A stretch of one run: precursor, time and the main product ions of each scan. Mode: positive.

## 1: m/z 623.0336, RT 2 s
[
331.951 : 12.18
393.968 : 23.57
413.978 : 14.54
415.971 : 13.09
455.988 : 18.95
475.992 : 22.82
477.987 : 37.46
540.007 : 100.00
558.018 : 36.68
623.031 : 80.85
]

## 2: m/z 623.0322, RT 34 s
[
331.952 : 15.74
393.969 : 28.62
413.974 : 19.90
455.987 : 19.69
475.995 : 25.15
477.990 : 42.34
540.005 : 100.00
541.006 : 17.25
558.017 : 34.90
623.030 : 90.88
]

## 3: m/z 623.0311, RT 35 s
[
331.953 : 13.66
393.967 : 30.45
413.978 : 16.12
415.969 : 15.73
455.985 : 23.45
475.992 : 23.29
477.989 : 41.79
540.006 : 100.00
558.015 : 38.35
623.033 : 92.27
]

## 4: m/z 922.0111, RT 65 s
[
677.997 : 3.64
742.130 : 1.92
787.013 : 2.06
789.924 : 2.00
922.014 : 100.00
]

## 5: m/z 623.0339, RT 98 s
[
331.954 : 15.16
393.971 : 22.73
413.979 : 16.78
455.986 : 21.97
475.993 : 26.01
477.989 : 43.04
540.006 : 100.00
541.009 : 12.77
558.020 : 40.01
623.033 : 89.32
]

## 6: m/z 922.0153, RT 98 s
[
262.051 : 1.89
425.029 : 2.21
474.969 : 1.67
662.892 : 1.87
677.901 : 2.24
677.986 : 1.99
714.972 : 1.80
790.013 : 3.79
922.012 : 100.00
]

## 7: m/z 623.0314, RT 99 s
[
331.951 : 12.29
393.968 : 20.20
413.977 : 13.67
415.969 : 14.87
455.988 : 22.21
475.994 : 23.04
477.990 : 38.20
540.007 : 97.82
558.018 : 29.63
623.030 : 100.00
]

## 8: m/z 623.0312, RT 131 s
[
331.953 : 12.16
393.972 : 21.03
413.977 : 15.54
415.973 : 14.53
455.989 : 21.32
475.993 : 25.29
477.986 : 38.60
540.005 : 100.00
558.016 : 32.77
623.032 : 90.61
]

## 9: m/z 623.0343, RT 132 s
[
393.971 : 21.56
413.975 : 15.24
415.972 : 16.16
455.987 : 20.96
475.994 : 25.18
477.988 : 37.28
540.007 : 100.00
541.009 : 13.53
558.017 : 34.49
623.031 : 93.15
]

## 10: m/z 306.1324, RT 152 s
[
199.122 : 28.47
214.101 : 18.03
227.115 : 87.89
228.101 : 55.81
229.105 : 16.15
259.139 : 28.83
273.122 : 48.58
274.100 : 19.97
287.137 : 100.00
288.144 : 20.04
]

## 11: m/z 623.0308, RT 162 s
[
393.969 : 21.95
413.977 : 16.30
415.971 : 15.97
455.987 : 21.33
475.993 : 21.66
477.988 : 41.49
540.005 : 100.00
541.013 : 13.14
558.019 : 33.24
623.031 : 94.56
]

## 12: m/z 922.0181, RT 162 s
[
226.038 : 3.26
301.073 : 38.21
302.069 : 4.74
303.073 : 6.04
677.982 : 4.09
695.189 : 1.97
789.935 : 1.80
790.015 : 1.80
790.989 : 1.97
922.014 : 100.00
]

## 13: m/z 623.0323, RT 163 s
[
393.970 : 26.41
413.977 : 14.41
415.971 : 14.90
455.984 : 19.18
475.993 : 22.82
477.991 : 41.44
540.006 : 100.00
541.012 : 13.32
558.015 : 31.05
623.030 : 93.15
]

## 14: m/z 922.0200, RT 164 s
[
248.925 : 2.38
301.006 : 2.59
301.062 : 27.12
302.062 : 4.37
342.101 : 1.93
399.120 : 2.72
482.546 : 1.91
766.236 : 1.88
807.968 : 2.14
922.016 : 100.00
]

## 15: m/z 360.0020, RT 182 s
[
199.122 : 16.03
227.118 : 12.87
241.098 : 17.49
255.113 : 58.11
273.124 : 100.00
283.094 : 33.45
283.115 : 33.67
301.119 : 41.60
333.149 : 21.57
343.123 : 17.41
]

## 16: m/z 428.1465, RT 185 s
[
164.074 : 15.11
230.117 : 8.44
256.098 : 9.87
257.082 : 11.43
257.126 : 100.00
258.113 : 36.55
285.121 : 86.87
286.106 : 33.35
287.108 : 10.80
411.114 : 8.18
]

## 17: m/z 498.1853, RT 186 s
[
180.065 : 50.49
198.074 : 16.54
227.119 : 14.34
255.111 : 100.00
256.118 : 17.29
301.111 : 41.28
363.111 : 9.74
402.143 : 12.04
420.151 : 10.76
462.141 : 19.64
]

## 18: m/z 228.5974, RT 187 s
[
126.069 : 9.91
152.045 : 76.22
153.052 : 14.05
172.096 : 12.66
190.085 : 14.75
197.108 : 11.90
199.124 : 100.00
200.126 : 10.09
214.111 : 13.76
225.094 : 10.44
]

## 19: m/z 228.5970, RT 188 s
[
113.058 : 18.96
152.041 : 84.31
153.048 : 15.32
197.111 : 23.54
199.120 : 100.00
200.127 : 16.05
213.106 : 15.32
223.125 : 27.19
225.089 : 17.92
227.074 : 18.76
]

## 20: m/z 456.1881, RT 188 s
[
152.045 : 20.15
227.120 : 8.75
273.056 : 5.68
273.122 : 37.50
287.137 : 100.00
288.105 : 5.75
288.141 : 24.44
305.148 : 50.20
306.148 : 7.98
456.188 : 14.76
]

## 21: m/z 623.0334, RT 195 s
[
393.968 : 21.33
413.974 : 14.36
415.973 : 16.18
455.990 : 22.39
475.991 : 20.61
477.987 : 36.50
540.007 : 100.00
541.012 : 13.11
558.018 : 32.32
623.031 : 88.12
]

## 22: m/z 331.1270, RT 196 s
[
222.092 : 32.25
224.097 : 44.19
225.100 : 25.49
239.118 : 57.81
251.113 : 27.93
252.085 : 51.76
255.109 : 26.64
267.110 : 100.00
273.126 : 29.86
295.109 : 35.52
]

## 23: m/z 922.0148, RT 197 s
[
283.113 : 6.64
301.061 : 3.66
301.117 : 19.37
302.121 : 3.63
323.108 : 5.87
341.105 : 7.51
342.117 : 4.43
683.127 : 5.11
789.978 : 6.20
922.010 : 100.00
]

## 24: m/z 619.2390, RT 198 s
[
241.097 : 7.60
255.112 : 100.00
256.113 : 16.08
283.107 : 17.30
301.116 : 69.34
302.119 : 12.45
475.994 : 5.88
477.991 : 8.40
540.006 : 21.69
558.016 : 8.69
]

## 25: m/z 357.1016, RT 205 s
[
210.090 : 12.42
227.118 : 17.43
255.113 : 100.00
256.108 : 31.27
258.025 : 34.23
301.110 : 15.81
301.127 : 19.34
302.099 : 12.63
331.090 : 26.39
349.105 : 21.17
]

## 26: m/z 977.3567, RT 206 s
[
279.106 : 1.26
301.116 : 2.99
302.121 : 1.26
323.100 : 12.61
324.102 : 2.66
341.109 : 100.00
342.113 : 19.18
343.113 : 2.51
659.232 : 1.31
]

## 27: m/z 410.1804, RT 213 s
[
238.108 : 26.76
251.119 : 59.23
252.125 : 45.26
277.094 : 19.95
297.123 : 32.35
311.139 : 100.00
335.123 : 24.41
337.155 : 30.32
338.152 : 21.57
350.150 : 48.34
]

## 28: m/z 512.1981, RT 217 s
[
255.112 : 16.30
273.124 : 59.91
274.132 : 13.61
287.068 : 9.86
287.135 : 89.79
288.148 : 20.12
299.104 : 12.27
305.147 : 100.00
306.149 : 22.88
355.126 : 10.46
]

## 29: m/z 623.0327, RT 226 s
[
393.966 : 23.56
413.977 : 17.84
415.969 : 13.83
455.986 : 21.06
475.988 : 21.12
477.989 : 46.53
540.007 : 97.72
541.010 : 14.72
558.015 : 34.43
623.029 : 100.00
]

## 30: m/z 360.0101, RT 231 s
[
226.073 : 18.79
229.096 : 23.47
240.085 : 12.65
241.098 : 82.42
242.093 : 9.15
255.110 : 37.87
256.109 : 9.63
268.089 : 11.08
283.105 : 100.00
284.106 : 19.51
]

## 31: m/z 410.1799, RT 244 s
[
237.098 : 17.13
238.105 : 19.70
251.115 : 42.87
252.127 : 25.66
297.122 : 34.99
311.138 : 100.00
312.140 : 23.17
322.122 : 16.43
350.152 : 48.51
410.180 : 76.66
]

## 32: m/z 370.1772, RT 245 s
[
227.112 : 16.83
240.086 : 9.71
241.096 : 14.43
255.112 : 100.00
256.118 : 13.50
257.122 : 6.73
273.129 : 6.90
283.100 : 8.33
301.118 : 20.06
302.125 : 7.76
]

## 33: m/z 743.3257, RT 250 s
[
255.109 : 1.95
279.109 : 8.04
280.110 : 2.87
283.114 : 2.40
297.118 : 4.14
301.120 : 3.62
323.099 : 100.00
324.102 : 19.19
383.154 : 27.54
384.168 : 7.28
]

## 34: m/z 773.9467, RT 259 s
[
337.251 : 1.95
462.265 : 6.47
463.271 : 1.97
480.275 : 100.00
481.279 : 31.37
482.276 : 9.21
483.278 : 1.90
498.287 : 11.10
499.292 : 3.34
516.299 : 5.56
]

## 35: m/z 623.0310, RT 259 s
[
393.969 : 23.46
413.976 : 15.56
415.971 : 14.10
455.988 : 19.72
475.994 : 23.12
477.989 : 39.22
540.005 : 99.38
541.010 : 11.47
558.017 : 36.45
623.031 : 100.00
]

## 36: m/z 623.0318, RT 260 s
[
393.970 : 24.54
413.976 : 16.25
415.972 : 15.35
455.986 : 19.28
475.993 : 23.21
477.988 : 38.76
540.007 : 100.00
541.009 : 12.81
558.018 : 35.59
623.032 : 92.68
]

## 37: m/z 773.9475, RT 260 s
[
337.250 : 2.15
462.265 : 6.84
463.272 : 1.78
480.276 : 100.00
481.279 : 31.05
482.277 : 9.09
483.276 : 1.77
498.285 : 11.35
499.291 : 3.32
516.294 : 4.50
]

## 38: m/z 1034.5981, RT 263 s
[
337.250 : 1.97
462.262 : 6.15
463.272 : 2.28
480.276 : 100.00
481.280 : 32.76
482.277 : 10.66
483.282 : 2.31
498.288 : 11.58
499.289 : 3.15
516.297 : 3.43
]

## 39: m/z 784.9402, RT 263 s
[
480.276 : 100.00
481.281 : 19.62
482.256 : 10.91
498.289 : 15.36
502.255 : 19.06
520.250 : 21.55
520.278 : 24.56
538.279 : 78.32
539.275 : 18.79
540.277 : 14.11
]

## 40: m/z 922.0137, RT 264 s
[
343.132 : 5.29
361.100 : 6.26
361.145 : 10.48
403.181 : 26.42
404.186 : 9.08
480.277 : 5.49
481.275 : 6.19
554.243 : 4.06
560.268 : 5.59
922.019 : 100.00
]

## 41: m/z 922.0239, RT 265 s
[
301.109 : 5.60
311.110 : 3.65
361.140 : 6.91
403.189 : 14.27
404.196 : 5.31
480.273 : 6.21
481.267 : 4.06
560.262 : 7.33
790.011 : 5.28
922.016 : 100.00
]

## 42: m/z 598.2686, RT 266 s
[
227.118 : 52.54
252.109 : 19.60
253.118 : 17.11
287.137 : 100.00
288.143 : 15.97
536.238 : 16.44
554.248 : 39.43
555.245 : 26.07
581.247 : 14.28
598.263 : 36.72
]

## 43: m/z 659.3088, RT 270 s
[
285.126 : 5.44
299.099 : 11.96
311.139 : 17.29
312.132 : 5.99
464.183 : 7.01
581.239 : 100.00
582.239 : 27.25
583.232 : 8.22
599.255 : 42.60
600.263 : 11.53
]

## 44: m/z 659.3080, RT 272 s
[
299.104 : 19.73
311.129 : 19.27
563.231 : 13.06
571.260 : 10.64
581.234 : 100.00
582.241 : 49.95
599.254 : 52.69
600.251 : 17.86
623.284 : 34.42
641.313 : 13.01
]

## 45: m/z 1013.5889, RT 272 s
[
462.262 : 31.86
463.275 : 16.20
480.276 : 100.00
481.283 : 31.67
482.257 : 10.88
482.297 : 10.88
499.284 : 8.26
502.254 : 14.69
520.251 : 14.43
542.251 : 9.97
]

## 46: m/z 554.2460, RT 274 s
[
199.990 : 12.37
269.130 : 13.71
287.131 : 11.46
418.172 : 10.91
457.332 : 14.07
473.321 : 24.99
518.193 : 9.33
518.235 : 10.11
536.242 : 28.10
554.248 : 100.00
]

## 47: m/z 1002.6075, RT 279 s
[
201.164 : 1.56
339.266 : 2.76
464.281 : 100.00
465.285 : 33.28
466.283 : 9.64
467.283 : 1.94
482.291 : 12.95
483.295 : 4.19
484.291 : 1.35
500.301 : 2.73
]

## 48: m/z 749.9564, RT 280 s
[
201.166 : 2.13
208.061 : 1.63
339.267 : 3.67
464.280 : 100.00
465.284 : 30.83
466.283 : 8.79
467.282 : 2.21
482.293 : 12.94
483.296 : 2.86
484.300 : 1.57
]

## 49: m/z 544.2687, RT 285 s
[
130.053 : 2.02
148.006 : 2.34
267.115 : 2.75
388.127 : 2.90
476.121 : 2.12
524.232 : 2.31
526.261 : 5.35
538.260 : 3.31
542.251 : 3.14
544.267 : 100.00
]

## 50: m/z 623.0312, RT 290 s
[
331.954 : 13.41
393.970 : 24.08
413.977 : 13.63
455.987 : 23.16
475.994 : 20.28
477.991 : 41.37
540.005 : 100.00
541.011 : 14.76
558.018 : 32.00
623.031 : 98.08
]

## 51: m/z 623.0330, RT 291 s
[
393.972 : 19.55
413.975 : 16.72
415.970 : 15.55
455.987 : 16.59
475.994 : 19.72
477.989 : 37.22
540.008 : 100.00
541.009 : 13.12
558.016 : 34.19
623.033 : 94.23
]

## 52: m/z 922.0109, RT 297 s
[
181.061 : 3.83
289.099 : 3.45
291.114 : 4.17
373.134 : 3.69
468.157 : 3.45
514.262 : 5.60
544.260 : 6.46
552.233 : 3.88
790.016 : 3.45
922.010 : 100.00
]

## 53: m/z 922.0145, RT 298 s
[
200.121 : 3.59
285.110 : 3.34
287.135 : 5.30
301.107 : 4.45
463.278 : 3.39
524.221 : 3.92
677.987 : 3.75
694.790 : 3.43
790.009 : 3.75
922.015 : 100.00
]

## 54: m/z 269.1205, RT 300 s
[
181.086 : 31.13
196.117 : 29.35
198.120 : 22.57
209.087 : 25.88
211.082 : 30.35
213.142 : 24.46
224.107 : 34.57
225.102 : 95.41
226.108 : 100.00
254.105 : 27.66
]

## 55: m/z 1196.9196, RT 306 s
[
414.295 : 100.00
415.300 : 28.96
416.302 : 4.71
432.306 : 10.88
433.287 : 2.39
433.316 : 2.84
805.608 : 2.56
806.559 : 1.18
806.601 : 1.84
]

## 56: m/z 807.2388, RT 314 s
[
184.075 : 15.59
279.116 : 7.43
287.142 : 6.85
297.120 : 23.95
672.164 : 100.00
673.163 : 19.27
674.163 : 37.35
675.164 : 14.97
747.233 : 7.12
807.236 : 62.79
]

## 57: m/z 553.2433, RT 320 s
[
211.126 : 8.03
224.087 : 6.79
227.119 : 6.82
239.114 : 12.50
267.111 : 100.00
268.119 : 13.00
269.115 : 6.87
287.140 : 16.77
493.219 : 10.69
520.207 : 11.38
]

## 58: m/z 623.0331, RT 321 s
[
331.951 : 17.01
393.970 : 25.24
413.976 : 15.26
415.969 : 15.06
455.990 : 19.32
475.994 : 23.03
477.986 : 43.31
540.008 : 100.00
558.017 : 38.40
623.031 : 90.45
]

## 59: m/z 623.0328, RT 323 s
[
393.968 : 20.99
413.972 : 15.33
415.974 : 14.50
455.985 : 24.48
475.995 : 21.67
477.990 : 41.63
540.005 : 99.28
541.012 : 13.35
558.019 : 30.70
623.032 : 100.00
]

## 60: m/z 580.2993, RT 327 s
[
255.093 : 4.90
271.076 : 6.20
446.796 : 4.30
521.214 : 4.30
544.269 : 9.63
562.163 : 4.95
562.229 : 6.74
562.293 : 12.24
563.297 : 5.27
580.304 : 100.00
]

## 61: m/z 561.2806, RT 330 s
[
109.102 : 5.04
142.939 : 100.00
147.998 : 5.48
160.950 : 8.21
357.221 : 5.00
441.334 : 5.11
528.317 : 6.70
559.246 : 5.00
559.287 : 7.84
561.287 : 13.81
]

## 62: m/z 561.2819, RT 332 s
[
142.936 : 100.00
215.172 : 6.47
228.079 : 4.77
387.160 : 5.69
441.332 : 8.89
478.254 : 4.64
519.237 : 4.44
559.235 : 8.50
559.280 : 16.02
561.290 : 13.72
]

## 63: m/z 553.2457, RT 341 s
[
211.124 : 10.15
224.097 : 6.30
239.118 : 11.58
267.111 : 100.00
268.112 : 13.96
269.123 : 10.78
271.111 : 7.82
287.138 : 22.35
493.225 : 18.60
494.221 : 7.36
]

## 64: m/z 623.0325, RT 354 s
[
331.946 : 13.78
393.970 : 24.79
413.974 : 14.77
455.988 : 22.66
475.991 : 22.89
477.989 : 42.58
540.005 : 100.00
541.006 : 16.21
558.014 : 38.56
623.033 : 96.73
]

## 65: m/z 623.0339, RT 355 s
[
393.970 : 29.19
413.972 : 14.50
415.973 : 17.18
455.980 : 19.24
475.995 : 24.59
477.988 : 44.16
540.007 : 100.00
541.009 : 14.59
558.016 : 32.26
623.030 : 84.97
]

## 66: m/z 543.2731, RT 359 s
[
104.107 : 13.37
142.939 : 100.00
148.009 : 9.73
160.949 : 7.03
184.072 : 72.80
257.234 : 10.36
339.285 : 19.27
423.316 : 20.21
485.266 : 16.70
543.276 : 23.17
]

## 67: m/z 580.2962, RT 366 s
[
190.951 : 9.68
208.965 : 7.73
521.250 : 8.06
539.275 : 36.30
540.282 : 11.71
557.206 : 12.03
557.285 : 100.00
558.295 : 38.48
559.273 : 7.15
575.296 : 9.03
]

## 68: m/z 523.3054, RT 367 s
[
104.110 : 8.28
124.999 : 7.09
184.031 : 6.12
184.073 : 100.00
339.285 : 19.21
340.294 : 10.09
407.331 : 14.87
408.324 : 6.14
425.337 : 20.13
443.340 : 11.21
]

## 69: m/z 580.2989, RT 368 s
[
184.072 : 19.58
208.958 : 8.51
521.257 : 10.96
539.272 : 75.98
540.276 : 11.60
557.285 : 100.00
558.290 : 41.72
559.288 : 14.32
575.256 : 13.67
575.298 : 19.96
]

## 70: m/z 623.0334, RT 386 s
[
331.951 : 12.70
393.966 : 22.67
413.978 : 12.92
455.989 : 21.76
475.994 : 22.96
477.990 : 39.59
540.007 : 100.00
541.010 : 11.13
558.016 : 29.28
623.034 : 84.96
]

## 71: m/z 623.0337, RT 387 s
[
393.967 : 20.92
413.977 : 15.79
415.972 : 15.53
455.990 : 15.84
475.995 : 17.84
477.986 : 41.62
540.006 : 100.00
541.002 : 15.34
558.018 : 34.07
623.031 : 95.75
]

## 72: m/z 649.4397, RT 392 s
[
135.001 : 6.30
162.055 : 6.38
184.058 : 9.60
184.078 : 15.14
186.068 : 5.68
269.939 : 5.11
335.139 : 5.82
548.436 : 5.75
549.274 : 5.11
649.442 : 100.00
]

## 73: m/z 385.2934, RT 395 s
[
95.088 : 12.96
119.084 : 10.53
159.120 : 13.55
173.127 : 10.75
184.070 : 8.95
199.147 : 9.80
227.178 : 15.45
255.203 : 10.43
367.338 : 14.98
385.289 : 100.00
]

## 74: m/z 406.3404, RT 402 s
[
124.997 : 5.32
146.084 : 2.95
184.072 : 100.00
185.073 : 12.85
219.028 : 3.10
262.236 : 2.84
264.217 : 3.73
264.269 : 20.72
265.245 : 3.07
265.275 : 3.21
]

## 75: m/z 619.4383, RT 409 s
[
351.958 : 9.44
393.969 : 19.75
415.972 : 10.24
455.983 : 20.15
475.995 : 15.58
477.991 : 38.67
540.003 : 85.25
541.003 : 9.78
558.021 : 28.56
619.438 : 100.00
]

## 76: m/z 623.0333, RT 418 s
[
331.950 : 11.15
393.971 : 24.12
415.972 : 15.32
455.986 : 23.63
475.993 : 21.88
477.986 : 36.53
540.006 : 90.91
541.012 : 8.98
558.014 : 30.63
623.033 : 100.00
]

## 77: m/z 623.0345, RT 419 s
[
331.954 : 12.38
393.970 : 27.45
413.971 : 14.41
415.970 : 14.53
455.986 : 18.80
475.995 : 30.62
477.988 : 36.89
540.006 : 100.00
558.016 : 26.26
623.032 : 99.22
]

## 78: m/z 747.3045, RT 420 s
[
104.108 : 6.52
184.074 : 100.00
295.099 : 7.26
364.254 : 7.94
385.264 : 14.72
403.161 : 12.74
417.238 : 9.42
703.410 : 7.45
704.481 : 7.14
715.270 : 9.97
]

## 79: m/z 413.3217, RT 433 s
[
95.092 : 3.96
184.068 : 16.39
217.107 : 3.19
227.001 : 2.87
264.260 : 3.27
275.242 : 3.27
337.209 : 2.83
413.323 : 100.00
]

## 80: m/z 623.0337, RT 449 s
[
351.958 : 15.59
393.969 : 28.36
413.976 : 16.04
415.965 : 15.22
455.993 : 22.73
475.989 : 18.67
477.980 : 37.05
540.003 : 100.00
558.011 : 26.32
623.030 : 99.14
]

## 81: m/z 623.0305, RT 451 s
[
331.957 : 16.56
393.971 : 18.04
413.979 : 20.45
415.968 : 17.19
455.989 : 29.61
475.992 : 31.48
477.989 : 34.23
540.006 : 100.00
558.017 : 44.70
623.033 : 91.55
]

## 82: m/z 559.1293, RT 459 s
[
104.105 : 3.85
136.079 : 3.05
184.071 : 7.74
225.047 : 3.80
226.054 : 4.29
227.038 : 3.14
285.019 : 3.58
286.996 : 3.94
301.288 : 3.85
559.129 : 100.00
]

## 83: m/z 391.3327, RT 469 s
[
97.098 : 5.77
149.024 : 12.66
149.068 : 5.84
184.072 : 100.00
185.087 : 9.22
193.045 : 6.59
264.215 : 7.19
264.273 : 39.99
265.270 : 6.89
389.208 : 5.69
]

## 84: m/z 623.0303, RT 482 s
[
331.953 : 12.82
393.966 : 19.67
413.976 : 15.71
415.971 : 16.78
455.989 : 18.44
476.000 : 16.65
477.990 : 52.86
540.005 : 100.00
558.015 : 26.37
623.039 : 94.73
]

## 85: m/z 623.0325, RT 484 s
[
393.966 : 32.61
413.973 : 20.22
415.976 : 19.01
455.975 : 16.91
457.981 : 15.50
475.987 : 37.71
477.984 : 40.88
540.002 : 100.00
558.017 : 42.29
623.028 : 94.94
]

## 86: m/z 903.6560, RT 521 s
[
146.981 : 39.75
226.952 : 24.82
652.501 : 15.60
652.610 : 56.01
653.609 : 31.13
776.595 : 100.00
777.511 : 18.49
777.605 : 64.94
835.664 : 92.58
836.665 : 57.57
]

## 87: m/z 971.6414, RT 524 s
[
146.979 : 25.46
226.952 : 20.62
652.613 : 47.29
653.590 : 21.18
776.582 : 81.35
777.552 : 24.33
777.601 : 34.45
835.666 : 100.00
836.677 : 45.02
837.670 : 27.08
]

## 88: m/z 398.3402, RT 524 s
[
184.072 : 100.00
185.080 : 14.26
251.242 : 4.91
264.269 : 27.69
265.268 : 7.16
311.283 : 13.92
396.295 : 5.32
]

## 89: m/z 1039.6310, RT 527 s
[
226.950 : 15.26
652.598 : 24.34
768.580 : 8.14
775.564 : 8.87
776.587 : 45.63
777.592 : 27.47
833.652 : 8.14
835.662 : 100.00
836.676 : 47.17
837.685 : 17.88
]

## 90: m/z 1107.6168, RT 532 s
[
146.987 : 8.33
652.579 : 11.60
776.589 : 41.60
777.591 : 11.00
778.595 : 8.80
835.488 : 9.67
835.571 : 15.47
835.666 : 100.00
836.678 : 33.94
837.669 : 14.87
]

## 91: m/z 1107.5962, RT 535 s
[
226.944 : 13.94
652.592 : 12.07
776.544 : 9.69
776.587 : 21.95
777.606 : 18.32
778.608 : 9.88
835.531 : 12.88
835.663 : 100.00
836.667 : 50.54
837.691 : 10.00
]

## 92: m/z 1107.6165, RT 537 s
[
226.949 : 10.39
652.601 : 11.20
653.608 : 13.24
776.514 : 9.90
776.596 : 38.55
777.610 : 18.93
835.533 : 11.69
835.666 : 100.00
836.670 : 52.25
837.682 : 11.63
]

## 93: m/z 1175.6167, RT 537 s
[
146.983 : 8.61
184.073 : 29.47
776.593 : 21.80
777.566 : 12.08
835.420 : 8.77
835.671 : 100.00
836.626 : 41.87
836.666 : 57.32
837.634 : 15.25
837.672 : 17.38
]

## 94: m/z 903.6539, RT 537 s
[
146.983 : 21.28
652.601 : 100.00
653.608 : 42.50
654.600 : 7.87
776.597 : 84.96
777.592 : 38.79
778.601 : 15.66
835.665 : 96.24
836.669 : 57.23
837.664 : 15.22
]

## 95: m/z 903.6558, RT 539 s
[
146.981 : 33.08
226.950 : 16.60
652.595 : 67.97
653.600 : 37.33
654.607 : 12.57
776.595 : 100.00
777.602 : 46.56
778.597 : 12.49
835.667 : 92.04
836.669 : 42.11
]

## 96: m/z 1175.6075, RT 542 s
[
158.961 : 8.09
184.071 : 12.54
218.888 : 7.55
226.956 : 21.23
776.584 : 19.87
777.589 : 14.09
778.597 : 7.34
835.670 : 100.00
836.685 : 61.23
837.683 : 16.37
]

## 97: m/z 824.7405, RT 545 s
[
146.984 : 13.78
184.074 : 100.00
185.076 : 9.73
216.924 : 8.89
226.951 : 9.92
638.589 : 8.31
640.589 : 7.85
652.607 : 14.01
764.600 : 8.47
824.748 : 23.63
]

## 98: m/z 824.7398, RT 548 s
[
146.982 : 12.84
184.072 : 100.00
185.074 : 8.56
226.948 : 21.01
264.266 : 11.15
352.904 : 10.84
652.577 : 12.94
652.606 : 13.51
764.599 : 10.03
824.750 : 28.20
]

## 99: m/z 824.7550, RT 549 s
[
146.978 : 7.82
184.072 : 100.00
226.951 : 16.60
264.269 : 8.28
638.589 : 7.62
639.590 : 10.57
653.589 : 9.19
764.596 : 9.95
776.591 : 10.97
824.747 : 34.33
]

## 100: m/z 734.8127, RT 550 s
[
158.961 : 4.51
184.072 : 100.00
200.952 : 12.72
226.949 : 19.67
324.892 : 3.93
326.890 : 4.27
362.929 : 5.44
394.861 : 6.31
430.919 : 5.19
732.564 : 7.04
]

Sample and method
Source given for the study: animalia
Mass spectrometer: maXis
Preparation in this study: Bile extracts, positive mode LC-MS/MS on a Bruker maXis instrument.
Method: positive mode LC-MS/MS, maXis
Material: bile
Dataset: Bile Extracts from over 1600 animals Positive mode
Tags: Bile Acids, Animals, Bile Salts
Accession: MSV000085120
